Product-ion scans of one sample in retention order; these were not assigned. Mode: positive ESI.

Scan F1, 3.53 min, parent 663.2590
663.2600,1756;540.2056,870
539.2031,1196;521.1931,849
511.2150,987;483.1801,1030
347.1308,923;335.1268,1709
321.1073,1415;309.1090,1426
303.1025,1228;298.1175,1121
297.1098,5175;265.0862,1590
237.0923,929;191.0724,972
175.0763,1649;165.0702,886
153.0529,822;151.0386,8007
138.0610,892;137.0596,9999

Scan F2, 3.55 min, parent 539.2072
539.2054,3237;522.1995,1289
521.1961,5859;512.2158,1330
511.2101,3999;359.1231,1728
349.1425,5419;348.1287,1626
347.1291,5317;335.1266,4135
334.1161,1365;333.1109,4321
321.1123,7104;317.1175,4052
307.0984,2646;213.0931,1248
201.0895,2037;191.0697,8437
187.0743,2009;175.0749,3991
151.0378,4855;137.0585,9999

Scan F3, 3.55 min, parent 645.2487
645.2432,962;522.1943,674
521.1969,1518;347.1334,752
335.1284,1693;333.1124,932
321.1112,1378;309.1136,718
298.1143,1965;297.1121,9999
282.0886,801;267.0695,893
265.0858,1033;263.0696,635
239.0689,897;237.0930,1116
222.0663,639;205.0652,683
201.0908,1755;194.0706,849
187.0754,1510;137.0589,2573

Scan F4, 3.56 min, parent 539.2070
521.1824,2519;511.2201,2339
359.1299,2500;349.1385,4394
347.1247,3125;335.1304,2178
333.1161,1794;321.1094,4274
317.1179,3689;307.1024,2237
303.1043,1693;271.0742,2057
218.0723,2258;201.0903,2178
191.0722,5082;189.0923,1936
187.0744,2398;176.0770,1532
175.0747,5058;163.0744,1532
151.0395,9999;137.0593,5727

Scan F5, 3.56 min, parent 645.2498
522.2017,793;521.1912,2060
335.1258,1506;333.1122,1254
321.1169,753;307.0936,673
303.1021,826;299.1284,687
298.1144,1186;297.1129,9999
282.0914,1373;265.0873,1207
249.0447,707;239.0689,900
237.0918,1440;233.0610,800
206.0685,633;205.0650,1093
201.0883,1627;187.0760,1300
175.0735,1420;137.0591,1780

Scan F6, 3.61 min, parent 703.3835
400.2550,465;367.1562,598
360.2245,1550;359.2193,9999
359.1645,521;356.2004,742
355.1864,930;346.1737,676
345.1704,2546;327.1553,2082
323.1983,1727;321.0940,476
221.1210,1517;203.1028,1085
171.0824,1152;165.0910,554
153.0574,2756;151.0770,797
151.0374,753;137.0592,1949
125.0583,864;93.0332,709

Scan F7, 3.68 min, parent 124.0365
124.0375,9999;117.9566,509
108.0436,1065;96.0442,1666

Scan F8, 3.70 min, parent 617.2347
617.2382,9999;573.2186,1512
543.1971,1476;455.9868,1808
435.1526,1882;419.1561,2398
417.1331,2362;393.9634,1476
319.0956,1623;315.0652,1882
259.0778,1882;258.0869,1439
239.0708,1955;231.0653,2435
195.0733,1808;181.0632,1476
165.0850,2398;161.0573,1844
151.0384,8373;143.0528,1992
137.0596,3174;103.0525,2066

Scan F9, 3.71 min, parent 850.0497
850.0410,901;809.0024,1531
808.0005,9999;693.9752,561
675.9781,714;669.5385,765
543.9632,578;525.0495,697
373.2115,493;358.9253,459
357.2174,544;318.9540,476
311.1998,663;269.2262,629
245.9348,2483;235.9661,459
231.9798,663;203.0587,561
200.0241,510;185.9564,459
167.0134,510;151.0543,527

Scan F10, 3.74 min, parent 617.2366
617.2414,3659;553.1937,1805
493.1870,2829;417.1562,1561
415.1576,1999;373.9366,1561
327.1017,2195;316.2198,1561
268.0805,1610;235.0748,1512
212.9194,1561;204.9744,2243
189.0884,1561;189.0552,3415
179.0809,1950;169.0650,2097
151.0403,9999;149.0200,1512
142.9636,1854;137.0591,3366
137.0299,1805;89.0641,1610

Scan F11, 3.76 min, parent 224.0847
219.0767,2644;210.0737,9999
209.9760,702;207.1720,909
204.0504,1859;202.0602,1198
201.0701,3017;197.0445,1033
195.0471,3098;193.0370,909
189.0461,1446;188.0819,2727
184.0356,1240;181.0526,992
173.0161,1446;98.9808,1116
85.0627,1033

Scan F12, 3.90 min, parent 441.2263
441.2281,9999;423.2194,1715
373.2322,2844;355.2254,8036
337.2155,4216;327.2331,2646
309.2070,1666;271.1323,1666
228.0752,1568;227.1448,1422
216.0854,1372;197.0247,1568
194.0973,1568;187.1120,1911
183.0318,1177;180.0975,1617
173.1309,1225;158.1009,1177
147.1145,1225;145.0675,2206
131.0865,1568;129.1174,1666

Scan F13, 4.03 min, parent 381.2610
381.2634,9999;378.1186,162
374.7086,162;327.0643,207
324.0653,171;315.1400,144
266.0370,135;244.0110,117
212.0774,270;173.0732,693
171.0639,1260;170.0858,189
160.9932,171;153.1229,180
139.1115,225;133.0991,261
95.0969,315

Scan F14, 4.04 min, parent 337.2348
337.2376,9999;335.2178,1250
315.1106,658;314.1410,855
276.9787,855;271.1962,724
267.0864,855;259.0922,822
253.1972,757;231.2156,724
217.0677,888;215.0861,724
203.1798,592;181.0956,559
167.0968,592;156.0867,987
144.0918,625;132.0834,1118
130.0747,888;129.0685,559
127.0352,724;93.0661,789

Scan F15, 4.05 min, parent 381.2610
381.2623,9999;379.2455,65
379.0409,65;378.3954,61
378.2307,71;370.3281,105
363.1818,67;336.1479,65
335.1470,601;301.1216,67
243.7919,71;217.1297,57
213.0343,771;177.0866,55
173.0813,75;172.0650,138
171.0609,495;151.0589,65
137.0567,91;124.1209,55
121.0626,97;100.0739,59

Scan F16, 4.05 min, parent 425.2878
425.2867,9999;423.2089,208
391.2219,208;385.1273,394
382.2716,223;347.1721,215
337.0895,245;295.2228,178
285.2482,327;267.0537,178
247.0124,208;242.9987,223
232.1265,208;218.1001,208
217.1302,223;217.1021,267
216.1001,409;215.0873,2095
200.0598,208;175.1133,193
153.0889,223;107.0485,178

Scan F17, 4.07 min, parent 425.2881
425.2864,9999;415.0952,234
381.0842,219;363.0363,241
349.1638,234;319.2245,181
297.2232,189;286.2440,189
285.2423,483;269.1122,234
254.2502,166;234.7557,219
217.1017,483;215.0874,1576
215.0512,189;209.0788,204
196.9930,189;194.9631,181
193.0792,196;190.1663,189
148.1154,189;111.0822,173

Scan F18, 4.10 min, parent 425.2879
425.2884,9999;353.2429,108
348.0927,124;337.0170,89
329.0436,85;323.2158,143
321.2454,89;312.0505,89
309.1470,101;285.2430,104
285.1077,128;218.0255,89
217.1034,344;216.0917,282
215.0897,1562;206.1284,89
177.1036,108;173.0737,159
172.0667,108;171.0666,251
163.1388,93;106.0732,97

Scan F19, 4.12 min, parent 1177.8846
786.5967,591;785.5943,1300
749.5712,239;393.2992,326
376.2934,369;375.2895,1489
359.2867,304;358.2821,2685
357.2788,9999;339.2690,366
275.2010,335;247.1680,245
229.1944,225;221.1536,194
215.1793,315;201.1637,240
195.1366,307;175.1473,316
161.1322,304;149.1316,277
147.1160,234;135.1160,213

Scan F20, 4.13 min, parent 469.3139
469.3106,9999;432.2633,451
431.2549,470;411.2837,695
409.2169,395;391.1836,395
321.2453,489;285.2413,789
279.2068,413;262.1385,639
261.1284,865;259.1124,6240
259.0556,451;217.0933,658
215.0906,413;184.0786,489
173.1309,601;156.0982,601
141.0675,432;104.1064,1504
95.0863,395;86.0982,395

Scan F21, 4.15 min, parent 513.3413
513.3399,9999;488.1396,487
422.0852,471;373.1421,568
345.1191,438;305.1594,1120
303.1486,1266;285.1538,454
267.0344,617;262.0614,454
261.1349,698;260.1156,438
259.1131,925;252.0656,390
225.1600,373;222.1490,373
218.1024,406;215.0937,942
203.1398,390;178.0759,519
171.0640,536;156.0687,454

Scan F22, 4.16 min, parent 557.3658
557.3649,9999;536.2058,645
507.9916,833;434.1150,726
403.0751,645;348.1548,645
347.1646,1371;328.2064,618
319.2794,618;303.1396,1612
260.1129,968;259.1141,1747
259.0562,699;215.0891,1371
210.9647,645;204.9741,645
191.0776,699;171.0804,645
171.0599,618;137.0567,752
102.0694,672;89.0599,1586

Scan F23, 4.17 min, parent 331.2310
331.2331,1615;329.2266,743
315.2193,1034;314.2226,3569
313.2185,9999;312.1985,517
311.2052,904;295.2294,1066
293.1949,662;285.2282,711
285.1494,452;181.0993,517
181.0656,533;171.0977,452
149.0583,1099;137.0698,517
109.0680,630;106.0684,662
105.0725,452;99.0809,485
83.0890,807;81.0686,775

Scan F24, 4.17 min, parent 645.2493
645.2515,2727;641.8767,2966
521.1989,5647;391.1910,3780
349.1421,3828;335.1246,3207
333.1176,3973;323.1257,3398
311.1387,2823;303.1075,2871
297.1154,9999;277.0873,3685
234.0678,3111;227.0832,2536
202.0922,2297;187.0741,5168
187.0526,2823;181.0625,2536
177.0890,2249;165.0715,4164
144.0527,2632;137.0586,3350

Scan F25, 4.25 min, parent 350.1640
350.1669,3581;348.2151,1483
333.2002,1165;316.0691,1017
215.0268,1080;208.1410,2330
207.1354,6840;203.0822,1229
197.0120,5019;180.0046,1102
179.0044,1462;176.1133,911
175.1109,3982;167.0373,1377
160.9913,3410;151.1106,1017
147.9847,1017;138.0590,1208
137.0589,9999;137.0259,784
133.0645,2076;123.0435,1526

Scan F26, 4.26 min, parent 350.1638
332.1689,1080;331.1904,1080
330.0421,960;327.1534,1240
290.1430,1000;290.0338,1080
277.2254,960;262.2058,1160
257.1138,1080;223.0930,1400
215.0921,1160;215.0178,2240
207.1367,9999;203.0814,1080
197.0143,2280;186.9914,1440
175.1126,5239;165.9910,1000
138.0650,1760;137.0602,2759
123.0436,1080;111.0467,1000

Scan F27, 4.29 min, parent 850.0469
850.0380,582;809.0067,1846
808.0029,9999;729.8110,417
695.9910,480;675.9791,644
655.9828,392;523.9491,480
476.1414,405;448.2766,405
437.2015,1567;418.3033,468
328.9576,379;317.9341,582
256.9691,594;246.9191,607
245.9321,455;232.9280,506
227.9316,619;185.9564,379
143.0881,430;139.9935,468

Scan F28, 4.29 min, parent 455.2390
455.2351,9999;430.7527,1193
413.2175,1029;395.2736,782
391.2203,782;341.1436,782
325.1497,782;311.2663,699
309.9999,1029;308.0321,987
269.9762,1276;267.1228,905
265.1158,782;256.0789,823
239.1823,1111;203.1810,905
181.0661,1235;176.0536,1070
175.0387,987;166.0985,1152
149.0882,782;105.0714,947

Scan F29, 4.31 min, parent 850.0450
809.0109,1567;808.0003,9999
774.2394,730;695.9869,810
693.9955,1081;675.9870,1027
635.0505,702;478.7635,946
436.2755,757;351.0415,784
317.9430,1324;311.1297,865
258.9693,1027;245.9381,2783
243.9381,1594;236.9483,784
227.9302,1351;227.1144,892
221.0502,757;212.9137,702
194.0062,838;175.9881,1324

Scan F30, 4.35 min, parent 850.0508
850.0623,1431;808.9969,1382
808.0650,773;807.9995,9999
804.1998,460;799.5134,444
675.9769,1644;529.2581,460
461.0787,625;451.9704,658
446.1359,444;434.1737,444
431.9547,592;360.9245,460
299.9348,921;281.1635,559
258.9612,625;250.9151,691
248.1377,625;246.9259,1562
245.9474,658;208.9704,559

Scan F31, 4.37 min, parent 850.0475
850.0455,1446;848.3004,424
812.0891,436;809.0040,1994
808.0038,9999;807.8961,536
743.9984,349;677.7004,349
675.9813,835;583.3683,337
563.9921,374;543.9588,536
541.2879,374;487.7726,411
437.1866,673;297.9378,349
267.8028,374;246.9404,486
245.9349,1533;243.9447,337
208.9568,374;155.9809,387

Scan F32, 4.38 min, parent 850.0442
850.0523,1676;841.6946,488
809.9938,633;808.9997,1411
808.9515,501;807.9995,9999
793.1492,567;790.6849,528
775.1230,686;756.4864,501
711.3483,475;696.9999,528
675.9868,1055;563.9697,673
543.9673,686;471.9580,462
437.1953,594;319.9302,554
248.9144,607;245.9328,686
243.9437,989;185.9476,567

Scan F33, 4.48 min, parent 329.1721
329.1764,9999;327.1806,780
315.1984,919;313.1895,864
277.1077,724;275.1529,807
271.1721,891;264.9558,585
199.1109,613;188.0875,613
187.1102,1337;183.1036,1086
175.1102,557;162.1413,696
151.0715,557;141.0917,835
137.0585,1086;135.1138,668
113.0956,780;95.0867,613
91.0526,1449;82.0729,780

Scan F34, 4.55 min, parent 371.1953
371.1979,5693;337.2428,940
336.2263,1881;335.7508,544
335.2220,9999;332.2017,1188
327.2404,1039;297.1374,643
295.2234,1139;295.1969,842
281.2382,643;236.1341,2030
203.0640,1039;196.0109,1089
179.1493,1089;169.1164,1188
162.1348,792;150.0988,842
148.1170,842;141.1300,1089
124.0285,1832;91.0551,940

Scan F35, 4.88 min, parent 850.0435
809.0092,2536;808.0016,9999
769.6783,806;693.9703,835
675.9716,895;622.5453,955
563.9694,1105;433.0082,955
426.1831,955;420.1848,925
339.9400,1015;324.1122,806
246.9188,2447;245.9748,1224
245.9434,1164;234.9614,806
233.9856,776;233.0673,746
227.9346,1015;184.9621,776
141.0672,806;101.0603,955

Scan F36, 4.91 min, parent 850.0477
850.0427,1600;811.5840,423
811.4543,569;809.0117,2182
808.0753,807;808.0011,9999
807.6843,397;779.3006,516
762.7789,595;675.9894,1031
643.6678,397;541.2231,397
490.8680,423;431.9368,436
411.7452,397;348.9748,410
245.9422,833;243.9385,965
229.9331,450;229.0738,423
212.9091,410;172.9652,384

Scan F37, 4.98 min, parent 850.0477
850.0487,1136;810.0022,625
809.0165,2405;808.0042,9999
793.3517,511;675.9673,985
563.9662,644;561.9611,493
507.0952,644;497.0029,568
414.9948,493;259.9106,606
248.9028,530;247.9321,890
246.9224,1231;245.9375,1061
243.9391,644;227.9300,1345
212.9125,682;164.9598,511
155.9771,852;92.0295,852

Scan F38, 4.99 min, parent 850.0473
846.3727,514;808.9996,3418
807.9977,9999;807.9319,1996
693.9933,672;675.9957,850
655.9824,1008;628.1036,553
563.9694,1363;543.9677,553
523.9758,514;451.9505,533
337.0865,613;246.9451,533
246.9192,1106;245.9335,1838
243.9490,573;231.1762,613
231.0544,771;223.1274,494
182.9867,553;129.9762,474

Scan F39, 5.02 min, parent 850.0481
850.0585,1402;809.5443,935
809.0044,2181;808.0002,9999
675.9821,2624;533.9899,935
493.9623,727;359.9470,961
319.9456,753;317.9412,1065
299.9311,935;289.0623,753
271.0448,779;266.7722,779
248.9166,1273;246.9227,1195
245.9317,1299;243.9309,701
231.0309,987;226.9294,675
185.9465,1039;135.1188,675

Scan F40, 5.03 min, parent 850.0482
850.0462,915;809.0105,2042
807.9945,9999;696.0011,1280
693.9933,854;675.9829,3840
563.9653,884;551.2160,975
299.9284,1097;257.9418,793
253.1953,1006;248.9210,1402
247.9249,2073;246.9245,2529
230.9277,793;228.9198,762
225.9498,854;215.9675,975
211.0669,823;210.9198,823
153.9871,945;151.1104,854

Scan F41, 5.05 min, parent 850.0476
850.0466,1263;848.1923,481
832.5983,451;808.9987,2180
808.0791,616;807.9987,9999
699.4086,556;675.9808,977
655.9720,962;451.9596,586
441.9966,496;405.7648,496
364.1960,662;319.9336,887
278.0254,571;246.9194,496
245.9349,1233;244.9260,677
228.9087,571;226.9187,421
212.9130,812;167.9349,406

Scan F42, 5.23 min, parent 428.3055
428.3077,9999;398.2613,202
385.2493,370;384.2406,1141
370.2462,171;369.1938,134
355.2086,140;354.1914,221
341.1859,227;341.1497,109
340.1796,581;326.1812,174
312.1587,286;311.1231,118
307.1900,96;283.1165,96
255.1128,106;239.1017,106
235.1227,152;223.0297,115
199.1267,96;123.0799,168

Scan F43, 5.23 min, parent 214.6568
200.1401,6625;193.1301,3855
190.9797,2529;180.0715,2529
179.1145,4458;171.0931,9999
166.0664,2651;151.9452,2169
150.9647,3613;142.0832,3977
131.9424,3855;129.0362,1927
95.0481,3374

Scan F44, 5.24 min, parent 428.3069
428.3062,9999;412.2750,119
400.2894,123;398.2621,305
385.2487,314;384.2480,1340
355.9789,140;355.2096,132
353.2801,119;341.1934,208
340.1805,1082;327.1778,115
310.1330,123;295.2359,119
283.1324,165;256.1443,110
240.0956,106;228.0931,174
220.0946,106;146.0347,110
140.9989,136;82.0736,106

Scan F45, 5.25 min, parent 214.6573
201.1423,2067;200.1368,6266
199.1453,1934;195.0897,1400
193.1315,9999;193.0957,2867
192.8252,733;185.1120,2067
179.1089,1600;178.9638,933
175.9775,1467;171.0974,2200
157.0852,2200;156.9834,2200
151.9539,1467;149.9755,933
140.0998,1866;123.0798,1334
112.9635,1533;84.0905,2399

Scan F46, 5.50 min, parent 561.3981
561.4000,9999;542.3228,298
519.1906,817;517.1777,701
511.9476,298;499.1341,259
481.1732,610;401.2279,635
393.2085,454;369.0473,519
355.0277,246;293.1661,272
273.0536,324;259.0305,285
257.0580,324;246.0301,298
237.1062,389;198.1391,246
177.0886,454;165.0699,324
144.9582,519;97.0611,350

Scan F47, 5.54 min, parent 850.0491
850.0510,2839;809.9958,634
808.9993,1902;808.0011,9999
777.9164,502;695.9907,806
616.9333,383;583.1469,423
533.2564,489;357.9603,410
317.9319,410;265.1701,423
245.9347,806;245.7449,370
236.9603,383;234.9606,462
212.9139,660;200.9583,489
185.9520,911;177.1117,594
175.9868,608;171.0779,370

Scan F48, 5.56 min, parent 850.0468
850.0483,1155;810.0026,1033
809.0128,3891;807.9994,9999
695.9838,1003;675.9926,2676
656.0262,1277;635.9941,1094
583.9711,942;563.9726,1246
412.0189,942;391.9349,1033
320.9166,1671;319.9323,1155
315.9494,1367;248.9192,3161
246.9193,2431;245.9373,912
243.9434,2614;153.0035,1094
149.9561,973;80.9479,912

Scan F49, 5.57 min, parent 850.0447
850.0559,643;808.9988,2995
807.9969,9999;693.9882,916
675.9758,1039;543.9544,1039
523.9522,866;319.9341,718
299.9378,1361;276.9705,842
253.9922,743;246.9189,1064
245.9286,2475;235.0991,866
235.0261,643;234.9641,1114
228.9332,718;226.9330,619
224.0013,693;223.1414,743
164.9685,643;149.9464,792

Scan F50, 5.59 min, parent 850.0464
850.0515,1052;808.9933,1319
808.0079,9999;675.9788,1382
635.9747,536;593.8719,639
523.9555,577;516.2105,536
374.2459,577;340.9407,515
317.0182,825;266.9370,515
246.9210,948;245.9364,1897
227.9306,515;219.1191,536
184.0594,536;182.9671,948
175.9805,577;129.9406,928
126.9608,536;83.0090,557

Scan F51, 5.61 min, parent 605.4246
605.4259,9999;579.2521,260
557.1974,230;544.1830,210
534.2822,210;515.2616,310
467.2007,210;449.2130,210
423.3476,300;404.3151,240
382.1640,240;333.1721,260
322.1172,260;299.1430,300
256.2209,240;245.0511,280
181.0891,290;171.0636,310
144.0744,290;134.0884,260
109.1001,320;93.0685,240

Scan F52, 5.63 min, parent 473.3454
473.3449,9999;425.3076,325
396.2392,311;370.2596,298
355.2115,217;342.7491,1015
309.2270,257;249.1706,528
249.1087,352;202.9775,230
200.9965,271;196.1134,352
162.1349,244;121.1004,230
115.0733,365;114.0564,677
113.0599,257

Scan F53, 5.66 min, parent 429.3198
429.3203,9999;427.3695,719
427.1189,719;409.3300,548
371.2039,788;330.3083,514
326.1874,685;319.0388,651
287.0981,1096;285.0906,890
268.2185,959;240.1833,445
229.0954,685;214.9711,753
207.1812,2054;183.0512,685
167.1468,651;165.0540,890
143.0796,651;121.1020,1027
105.0720,856;93.0717,822

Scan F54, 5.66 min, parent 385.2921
385.2938,9999;255.1196,1422
223.0405,588;200.1317,931

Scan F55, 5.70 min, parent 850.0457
850.0372,1825;809.9946,900
808.9922,3225;808.0012,9999
807.9225,900;769.9646,600
675.9893,2600;583.9525,800
543.9762,875;495.2877,650
456.9535,625;355.9595,725
319.9529,725;319.9299,1000
268.9279,700;267.9880,600
245.9368,1000;245.0479,625
243.9453,850;227.9314,750
205.9309,650;80.9405,575

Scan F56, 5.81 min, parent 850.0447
850.0349,1300;808.9856,1826
807.9967,9999;693.9741,867
675.9814,1888;655.9764,1114
543.9658,929;434.2110,805
373.1224,867;329.9525,743
320.9266,867;317.9300,743
245.9334,3652;227.9139,1362
217.0195,712;215.0135,681
212.9180,1022;198.9597,774
175.9819,681;153.0634,805
135.9809,712;107.0666,836

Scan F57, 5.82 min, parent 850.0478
850.0550,975;809.0004,2229
807.9990,9999;730.3628,1003
544.9594,641;518.1902,641
445.4287,696;378.2843,641
357.9534,724;357.1523,975
328.0929,891;315.1026,835
277.0818,668;266.1138,696
260.1424,752;246.9072,1170
245.9412,1838;245.0228,641
244.9248,752;212.9074,668
175.9864,835;123.0413,696

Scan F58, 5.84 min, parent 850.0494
808.9987,1324;808.1613,706
808.0698,1081;808.0027,9999
696.9984,596;675.9876,1832
655.8874,596;563.9713,1214
391.9347,1037;359.9803,994
344.9291,596;337.2425,662
331.1833,706;254.9696,640
246.9152,2185;245.9433,773
243.9370,1699;232.9236,905
228.9058,729;175.9877,795
175.0724,640;156.9870,706

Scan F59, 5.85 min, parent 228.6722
214.1536,4218;213.1372,1866
207.2482,892;207.1409,9999
202.0083,608;200.1390,649
197.0992,568;193.1278,1622
191.9808,629;191.0723,1460
180.0762,811;179.9714,548
176.0259,527;171.0956,1643
155.1113,568;154.1126,4848
149.0737,527;142.0667,629
127.0481,649;121.0459,548
90.9493,507;84.9602,608

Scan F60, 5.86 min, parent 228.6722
215.1625,479;214.1560,2876
209.0333,697;207.1407,9999
198.1311,1089;193.1264,2396
187.1089,719;185.1174,1918
173.0796,632;171.0958,1329
154.1106,6406;152.0595,566
140.0964,1242;139.0874,784
98.9779,1177;97.0996,610
91.0511,523;86.0617,741
